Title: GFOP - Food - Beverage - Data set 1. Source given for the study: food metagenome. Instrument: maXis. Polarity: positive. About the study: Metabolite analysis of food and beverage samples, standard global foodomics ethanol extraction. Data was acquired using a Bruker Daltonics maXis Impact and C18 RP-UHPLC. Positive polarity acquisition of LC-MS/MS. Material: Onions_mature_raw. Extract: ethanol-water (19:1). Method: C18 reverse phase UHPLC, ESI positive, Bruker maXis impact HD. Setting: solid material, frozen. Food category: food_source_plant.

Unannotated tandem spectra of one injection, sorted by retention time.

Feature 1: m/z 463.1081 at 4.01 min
mz,intensity
243.0481,100
153.0346,60
244.0528,13
154.0405,9
245.0466,7
111.9956,5

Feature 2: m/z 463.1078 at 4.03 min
mz,intensity
243.0482,100
153.0344,70
244.0505,10
154.0405,10
245.0456,8
113.0027,5
111.9953,5

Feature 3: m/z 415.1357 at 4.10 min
mz,intensity
198.0579,100
238.0899,36
165.0790,20
180.0479,18
199.0608,14
152.0539,10
100.0765,10
166.0853,7
413.2135,6
239.0909,6

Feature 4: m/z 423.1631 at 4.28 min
mz,intensity
261.1090,100
262.1123,17
423.1607,12
263.1237,8
186.1072,8

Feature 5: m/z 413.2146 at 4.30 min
mz,intensity
413.2149,100
153.1266,6
251.1601,4
166.0843,3
178.0877,3
135.1172,3
411.1968,2
113.0442,2
145.0120,2
185.0067,2

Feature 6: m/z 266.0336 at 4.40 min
mz,intensity
88.0396,100
178.0860,32
132.0797,19
117.0585,9
113.0429,6
150.0890,6
89.0442,4

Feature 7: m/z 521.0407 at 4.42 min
mz,intensity
431.0246,100
343.0274,74
432.0319,41
237.0364,24
270.0163,19
433.0211,19
216.9792,16
521.0379,15
344.0312,13
215.0525,10

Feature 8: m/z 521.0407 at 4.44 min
mz,intensity
431.0255,100
343.0275,54
432.0331,32
237.0373,24
216.9781,21
270.0175,20
433.0218,11
344.0309,8
345.0281,8
521.0399,7

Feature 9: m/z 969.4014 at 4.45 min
mz,intensity
492.2133,100
645.2919,71
480.2122,56
613.2661,40
646.2977,33
493.2172,25
807.3449,18
614.2712,18
775.3173,15
448.1850,15

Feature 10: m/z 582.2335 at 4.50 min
mz,intensity
231.0651,100
167.0690,19
185.0981,15
232.0674,12
542.1119,11
151.0762,9
415.1436,7
398.1652,6
397.1207,4

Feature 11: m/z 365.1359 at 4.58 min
mz,intensity
191.0637,100
292.1233,91
192.0689,23
293.1280,16
365.1357,13
247.1238,11
161.1080,11
242.1191,7
219.0963,6
164.0549,6

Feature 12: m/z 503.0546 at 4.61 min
mz,intensity
113.0419,100
163.0237,34
501.2320,32
457.2427,27
129.0374,22
114.0471,21
145.0122,21
293.0736,12
475.1273,11
161.0065,11

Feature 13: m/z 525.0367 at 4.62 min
mz,intensity
185.0067,100
345.0093,14
111.9944,13
186.0079,9
203.0179,9
346.0174,7
187.0022,7
257.0092,7
113.0438,5
435.0275,4

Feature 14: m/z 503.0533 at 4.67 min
mz,intensity
113.0420,100
163.0246,23
145.0134,17
114.0467,15
129.0375,13
101.0414,9
142.9998,8
131.0534,7
111.0274,6
235.0276,6

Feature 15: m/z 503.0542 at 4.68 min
mz,intensity
113.0417,100
163.0244,18
145.0139,16
114.0467,11
161.0112,7
101.0408,6
235.0293,6
112.0340,6
115.0389,6
142.9986,5

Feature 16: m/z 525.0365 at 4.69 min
mz,intensity
185.0066,100
345.0105,16
111.9953,15
203.0163,15
186.0094,12
346.0158,9
257.0091,9
275.0226,9
187.0019,9
113.0426,8

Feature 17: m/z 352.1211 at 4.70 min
mz,intensity
200.1068,100
244.0974,42
216.1009,34
172.1133,33
262.1084,25
198.0894,24
201.1097,17
185.0824,16
165.0779,13
157.0899,11

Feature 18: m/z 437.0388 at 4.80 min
mz,intensity
185.0064,100
111.9939,18
187.0033,10
183.9981,10
203.0177,10
182.9914,10
186.0097,8
273.0027,6

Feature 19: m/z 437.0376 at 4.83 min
mz,intensity
185.0069,100
111.9954,19
186.0096,10
273.0027,9
237.0354,9
203.0179,8
347.0216,7
182.9904,6
183.9998,5
270.0161,5

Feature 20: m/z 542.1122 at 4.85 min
mz,intensity
177.0328,100
129.0372,65
130.0475,58
131.0489,44
289.0666,43
231.0432,32
101.0428,27
203.0562,26
97.0657,25
113.0419,21

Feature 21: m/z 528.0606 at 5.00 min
mz,intensity
185.0978,100
226.1365,94
314.1353,49
229.0858,41
423.0759,31
270.1263,29
167.0627,20
358.1244,15
227.1400,15
345.0111,14

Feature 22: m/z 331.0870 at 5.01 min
mz,intensity
149.0594,100
104.9826,50
105.0331,27
147.0288,14
165.0403,10
150.0623,8
113.0423,6

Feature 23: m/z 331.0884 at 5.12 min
mz,intensity
149.0594,100
104.9823,84
105.0326,25
147.0309,21
165.0397,19
113.0412,18
106.9782,9
150.0625,8
73.0112,7
149.0292,6

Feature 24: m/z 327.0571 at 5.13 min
mz,intensity
104.9825,100
113.0415,59
147.0298,20
114.0463,19
145.0140,17
111.0265,14
112.0335,13
118.9981,11
115.0576,9
99.0280,9

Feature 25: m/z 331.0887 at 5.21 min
mz,intensity
149.0600,100
104.9828,70
147.0303,22
105.0337,18
165.0412,16
150.0628,14
113.0425,11
106.9802,10
106.0351,5
149.0237,4

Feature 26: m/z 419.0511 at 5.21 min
mz,intensity
113.0419,100
145.0146,22
129.0362,17
161.0088,17
130.0440,15
114.0467,12
104.9828,11
131.0536,10
142.9980,9
111.0271,7

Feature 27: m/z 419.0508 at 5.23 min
mz,intensity
113.0422,100
129.0363,22
145.0157,14
114.0462,14
161.0067,14
104.9826,13
130.0444,12
142.9986,12
101.0420,10
111.0270,9

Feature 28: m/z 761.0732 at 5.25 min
mz,intensity
437.0376,100
185.0065,77
347.0240,55
259.0253,48
348.0298,43
306.9927,24
216.9788,23
439.0352,22
438.0401,20
349.0224,16

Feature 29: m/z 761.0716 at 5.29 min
mz,intensity
437.0380,100
347.0238,75
185.0063,55
259.0253,47
348.0298,46
216.9784,24
306.9915,22
439.0339,22
438.0406,18
349.0248,17

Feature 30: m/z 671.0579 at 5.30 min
mz,intensity
185.0058,100
347.0237,86
349.0265,18
257.0117,16
348.0266,15
203.0165,14
186.9999,11
186.0083,8
111.9949,8
131.0529,5

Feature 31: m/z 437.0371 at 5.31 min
mz,intensity
216.9787,100
185.0065,97
259.0257,76
153.0345,64
111.9947,32
306.9924,25
203.0164,19
186.0127,18
113.0414,18
347.0246,17

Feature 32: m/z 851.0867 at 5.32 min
mz,intensity
437.0381,100
348.0320,25
259.0249,24
438.0389,23
439.0335,22
347.0229,18
185.0062,14
306.9926,13
216.9783,9
441.0327,6

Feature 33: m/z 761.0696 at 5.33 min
mz,intensity
437.0365,100
259.0248,40
185.0072,35
347.0228,34
348.0303,31
439.0332,20
438.0375,19
306.9926,18
216.9790,15
349.0295,11

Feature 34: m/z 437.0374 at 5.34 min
mz,intensity
185.0072,100
259.0247,84
216.9784,75
153.0346,52
111.9953,28
306.9895,26
113.0420,21
186.0131,14
217.9850,14
348.0261,13

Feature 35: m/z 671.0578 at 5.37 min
mz,intensity
347.0235,100
185.0061,92
348.0259,15
349.0224,14
203.0168,13
257.0081,12
111.9950,7
187.0019,7
186.0083,7
258.0161,6

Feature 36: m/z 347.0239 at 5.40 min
mz,intensity
185.0061,100
111.9955,79
257.0100,33
203.0187,10
113.0400,9
187.0013,8
121.0659,8
258.0108,8
130.0053,7
152.0299,6

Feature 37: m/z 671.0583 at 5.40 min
mz,intensity
347.0237,100
185.0065,88
257.0102,40
348.0273,15
349.0247,14
203.0165,13
258.0141,9
111.9948,8
187.0023,5
186.0067,4

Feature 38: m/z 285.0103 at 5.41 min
mz,intensity
164.0705,100
113.0426,46
145.0128,19
112.0350,18
165.0721,12
131.0514,11
179.0934,10
114.0446,10
101.0428,8
152.0547,7

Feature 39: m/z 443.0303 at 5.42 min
mz,intensity
185.0067,100
183.9981,35
277.0001,33
351.0185,28
111.9944,19
187.0035,14
186.0051,14
203.0152,12
192.0996,12
353.0128,8

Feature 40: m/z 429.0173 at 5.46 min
mz,intensity
113.0416,100
194.9959,37
130.0433,25
145.0134,18
131.0516,18
114.0479,14
112.0352,13
133.0139,13
285.0118,9
129.0371,9

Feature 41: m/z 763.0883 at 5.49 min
mz,intensity
347.0238,100
437.0386,98
348.0293,43
259.0257,39
216.9791,29
439.0325,22
438.0399,22
349.0266,21
306.9943,19
185.0058,18

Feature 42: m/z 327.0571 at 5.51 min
mz,intensity
113.0422,100
142.9990,52
129.0357,51
112.0333,44
148.0370,36
111.0279,28
131.0513,27
104.9819,26
101.0423,24
130.0423,24

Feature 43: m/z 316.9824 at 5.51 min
mz,intensity
149.0593,100
105.0330,40
113.0426,16
150.0629,13
121.0651,12
131.0511,8
230.1187,5
101.0415,5
114.0484,4

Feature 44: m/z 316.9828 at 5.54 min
mz,intensity
149.0595,100
105.0338,34
113.0422,32
131.0500,10
150.0604,9
130.0453,8
129.0347,5
101.0439,4
97.0658,4

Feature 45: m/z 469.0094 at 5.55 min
mz,intensity
185.0068,100
248.9508,31
338.9616,27
111.9946,16
113.0422,16
203.0176,14
217.9850,13
151.0720,9
153.0349,8
131.0539,7

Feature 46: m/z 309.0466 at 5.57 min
mz,intensity
113.0422,100
145.0141,26
114.0449,13
112.0330,8
97.0644,5

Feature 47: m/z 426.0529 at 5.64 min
mz,intensity
113.0424,100
158.0443,99
112.0368,26
198.0768,19
131.0539,18
130.0448,16
226.9668,12
170.0821,11
140.0314,11
152.0709,11

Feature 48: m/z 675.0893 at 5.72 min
mz,intensity
349.0391,100
185.0065,92
259.0244,33
260.0312,32
351.0421,21
203.0167,20
350.0448,18
111.9954,16
365.1357,15
361.0045,13

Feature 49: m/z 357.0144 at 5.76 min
mz,intensity
113.0417,100
104.9821,21
114.0489,18
103.9746,17
129.0356,15
136.9539,15
102.9697,9
97.0656,9
112.0352,7
105.0361,6

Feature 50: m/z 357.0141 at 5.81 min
mz,intensity
113.0425,100
129.0377,25
103.9751,23
104.9828,16
136.9535,14
101.0417,12
130.0447,11
114.0481,11
142.9995,11
112.0335,8

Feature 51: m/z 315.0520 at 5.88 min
mz,intensity
149.0590,100
105.0336,25
111.9950,12
153.0350,10
113.0395,9
150.0634,6
114.0459,4

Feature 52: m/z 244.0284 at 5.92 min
mz,intensity
139.0448,100
171.0166,74
107.0736,30
95.0747,11
140.0477,6
172.0172,6
141.0404,4

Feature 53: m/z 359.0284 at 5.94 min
mz,intensity
113.0421,100
152.0533,41
196.0414,41
163.0759,24
129.0384,22
105.0338,18
151.0450,14
114.0454,10
104.9818,10
130.0416,9

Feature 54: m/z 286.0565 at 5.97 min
mz,intensity
152.0526,100
113.0423,43
196.0412,41
137.0292,25
151.0440,25
210.0577,21
112.0335,15
150.0381,12
99.0263,10
164.0524,10

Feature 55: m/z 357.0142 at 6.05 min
mz,intensity
113.0421,100
129.0367,21
114.0471,14
103.9754,12
144.0057,10
104.9833,9
145.0123,7
112.0338,7
161.0097,7
136.9554,6

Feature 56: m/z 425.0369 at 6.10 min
mz,intensity
185.0069,100
199.0645,68
111.9940,30
338.9641,29
198.0562,22
181.0545,15
263.0067,15
186.0119,13
157.0171,13
203.0190,12

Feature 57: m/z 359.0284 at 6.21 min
mz,intensity
113.0414,100
104.9833,22
129.0351,20
163.0751,13
130.0439,12
105.0328,11
114.0460,10
148.1100,9
138.9706,9
131.0534,8

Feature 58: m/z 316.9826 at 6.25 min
mz,intensity
149.0592,100
105.0335,48
113.0417,28
150.0598,8
131.0511,5
114.0500,5

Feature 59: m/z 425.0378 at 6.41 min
mz,intensity
185.0061,100
338.9644,32
248.9514,19
111.9949,19
203.0167,16
187.0034,9
186.0090,7
340.9571,7
113.0398,7
169.0303,6

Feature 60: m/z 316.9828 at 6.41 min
mz,intensity
149.0593,100
282.2783,88
113.0415,65
300.2892,38
105.0342,29
264.2679,25
270.2774,22
254.2851,19
164.0700,14
252.2681,12

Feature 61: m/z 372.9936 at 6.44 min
mz,intensity
113.0416,100
136.9538,20
104.9842,15
145.0104,11
114.0455,9
161.0095,8
116.9818,7
103.9731,6
168.9258,6
111.0256,6

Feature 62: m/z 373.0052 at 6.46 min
mz,intensity
113.0418,100
136.9557,17
104.9842,14
145.0156,12
129.0369,11
114.0474,9
112.0347,9
142.9976,8
111.0261,8
168.9279,7

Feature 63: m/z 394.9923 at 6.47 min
mz,intensity
257.0271,100
169.0296,55
258.0332,30
136.9546,19
104.9833,16
147.0293,14
113.0414,8
259.0258,8
210.9715,6
152.0512,5

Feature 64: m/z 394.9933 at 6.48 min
mz,intensity
257.0269,100
104.9826,52
136.9545,46
169.0301,44
147.0283,38
258.0346,18
113.0413,17
146.0237,12
138.9507,9
210.9692,9

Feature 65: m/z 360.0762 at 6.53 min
mz,intensity
105.0352,100
163.0765,61
164.0816,40

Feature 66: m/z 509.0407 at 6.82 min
mz,intensity
337.2744,100
338.2781,24
185.0063,14

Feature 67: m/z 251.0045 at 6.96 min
mz,intensity
113.0416,100
99.0275,18
114.0478,12
145.0146,4

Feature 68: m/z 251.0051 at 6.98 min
mz,intensity
113.0424,100
99.0262,19
114.0487,11
145.0158,9
112.0340,8
115.0379,6

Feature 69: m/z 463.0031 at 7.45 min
mz,intensity
337.2732,100
338.2764,21
127.0150,12
168.9238,7
136.9543,7
155.0094,7
113.0434,7
147.0286,6
109.1007,6
98.9845,6

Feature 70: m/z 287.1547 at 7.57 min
mz,intensity
180.0806,100
181.0862,31
198.1140,19
182.0945,6
183.1024,6
197.1068,6
271.1241,5
113.0420,5

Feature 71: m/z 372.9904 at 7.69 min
mz,intensity
113.0416,100
145.0148,21
114.0493,15
112.0349,9
99.0272,6
129.0378,5

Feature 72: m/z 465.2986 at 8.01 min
mz,intensity
339.2897,100
340.2932,27
113.0424,19
127.0152,18
183.0425,13
337.2754,13
131.0516,13
155.0094,13
136.9540,12
168.9264,11

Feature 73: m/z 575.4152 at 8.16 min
mz,intensity
575.4114,100
113.0413,9

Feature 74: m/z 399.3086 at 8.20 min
mz,intensity
399.3082,100
136.9556,11
113.0406,3
115.9626,3
138.9486,3

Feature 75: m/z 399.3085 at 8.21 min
mz,intensity
399.3080,100
136.9541,20
113.0423,7
104.9838,6
97.0651,5
175.0154,5
138.9490,4
114.0512,3
115.9627,3

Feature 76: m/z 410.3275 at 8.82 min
mz,intensity
410.3274,100
138.0910,13
392.3188,4
97.0640,4

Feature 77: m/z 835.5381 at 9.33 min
mz,intensity
575.5034,100
576.5072,46
577.5145,13
95.0870,5
313.2746,5
263.2339,5

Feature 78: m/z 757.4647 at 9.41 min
mz,intensity
184.0733,100
277.1791,35
613.4466,34
614.4523,17
137.0606,9
249.1850,9
278.1806,6
185.0753,5

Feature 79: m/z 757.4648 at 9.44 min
mz,intensity
184.0735,100
277.1805,38
613.4450,37
614.4502,19
137.0603,12
249.1839,8
278.1828,6
185.0765,6
337.2737,5
351.2181,4

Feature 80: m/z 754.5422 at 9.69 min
mz,intensity
754.5449,100
184.0734,11
613.4410,1

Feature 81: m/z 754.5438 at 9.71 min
mz,intensity
754.5450,100
184.0724,13
277.1814,1
185.0785,1
712.3740,1
613.4717,1

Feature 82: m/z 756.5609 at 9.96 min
mz,intensity
756.5598,100
184.0735,20
629.4389,15
630.4453,4
753.5312,3
389.2510,1
277.1786,1
712.3860,1
117.0901,1
335.1801,1

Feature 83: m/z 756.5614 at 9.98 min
mz,intensity
756.5612,100
184.0733,60
629.4393,44
630.4420,17
712.3776,5
753.5270,5
647.4449,5
277.1822,4
754.5436,3
335.1875,3

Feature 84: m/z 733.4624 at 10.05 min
mz,intensity
277.1809,100
589.4459,95
590.4509,37
137.0598,22
554.5148,20
278.1831,15
249.1841,12
313.2733,12
282.2802,10
591.4565,10

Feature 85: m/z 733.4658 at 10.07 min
mz,intensity
589.4453,100
277.1804,87
590.4449,25
249.1839,21
137.0586,20
278.1856,14
554.5090,13
231.1767,13
552.5048,12
313.2739,11

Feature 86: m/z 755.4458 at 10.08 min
mz,intensity
184.0733,100
755.4486,63
629.4401,55
711.3833,27
630.4465,26
337.1050,17
712.3854,13
585.4197,13
631.4504,8
277.1801,6

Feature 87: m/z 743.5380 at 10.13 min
mz,intensity
599.5017,100
600.5084,39
621.4818,33
148.9966,30
603.5332,30
262.2515,18
740.5482,14
263.2362,10
604.5442,10
337.2735,10

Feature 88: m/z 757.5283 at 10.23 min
mz,intensity
184.0733,100
754.5475,45
755.4527,35
755.5403,24
580.5342,20
629.4379,16
598.5459,16
337.1052,15
630.4377,14
313.2743,13

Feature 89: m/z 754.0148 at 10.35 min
mz,intensity
184.0730,100
417.2469,47
313.2734,42
475.2805,31
629.4426,30
87.0437,26
337.1111,26
750.5062,18
533.3356,17
229.1407,16

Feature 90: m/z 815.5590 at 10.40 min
mz,intensity
815.5580,100
337.1034,21
563.3721,12
737.5055,7
447.2889,5
117.0880,5
621.4122,4
795.5351,4
505.3279,4
186.1261,3

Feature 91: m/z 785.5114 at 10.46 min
mz,intensity
785.5140,100
184.0737,30
649.4135,11
599.5017,10
600.5110,9
475.2843,8
591.3729,8
87.0432,5
765.4949,5
200.1206,5

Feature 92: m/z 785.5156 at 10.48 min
mz,intensity
785.5156,100
184.0718,21
599.4976,9
533.3314,8
475.2790,8
649.4125,7
87.0428,6
417.2435,6
591.3770,6
600.5110,6

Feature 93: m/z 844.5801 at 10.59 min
mz,intensity
844.5810,100
505.3314,6
186.1240,6
621.4147,6
599.5055,6
447.2934,6
563.3755,4
737.4978,4
795.5381,4
175.1334,4

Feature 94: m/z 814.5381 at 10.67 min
mz,intensity
814.5335,100
417.2473,9
649.4166,8
591.3748,7
707.4599,6
475.2852,6
87.0440,6
533.3332,5
200.1250,5
337.1104,4

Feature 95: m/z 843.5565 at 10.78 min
mz,intensity
843.5530,100
533.3228,8
649.4139,8
475.2827,7
200.1218,7
591.3749,6
707.4586,6
417.2495,6
534.3340,4
157.1236,4

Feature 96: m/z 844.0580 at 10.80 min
mz,intensity
844.0583,100
533.3286,9
475.2855,8
417.2463,8
649.4117,7
707.4588,7
87.0440,7
591.3709,6
841.5696,6
765.4957,5

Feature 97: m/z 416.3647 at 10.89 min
mz,intensity
151.0746,100
416.3612,29
152.0798,25
191.1080,22
150.0661,17
163.0773,8
177.0951,7
165.0921,6
151.0137,5

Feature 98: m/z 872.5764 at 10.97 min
mz,intensity
872.5751,100
649.4114,10
765.5024,9
533.3261,7
200.1218,7
417.2455,6
87.0445,5
707.4532,5
475.2899,5
591.3707,4

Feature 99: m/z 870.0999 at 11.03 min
mz,intensity
649.4157,100
200.1218,93
533.3312,65
475.2837,63
591.3781,61
707.4612,60
417.2381,45
87.0447,44
765.5005,42
708.4535,40

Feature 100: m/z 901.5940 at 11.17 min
mz,intensity
901.5986,100
591.3712,8
649.4037,8
899.1202,7
475.2845,7
200.1199,6
899.6163,6
533.3257,6
707.4514,5
765.4964,5
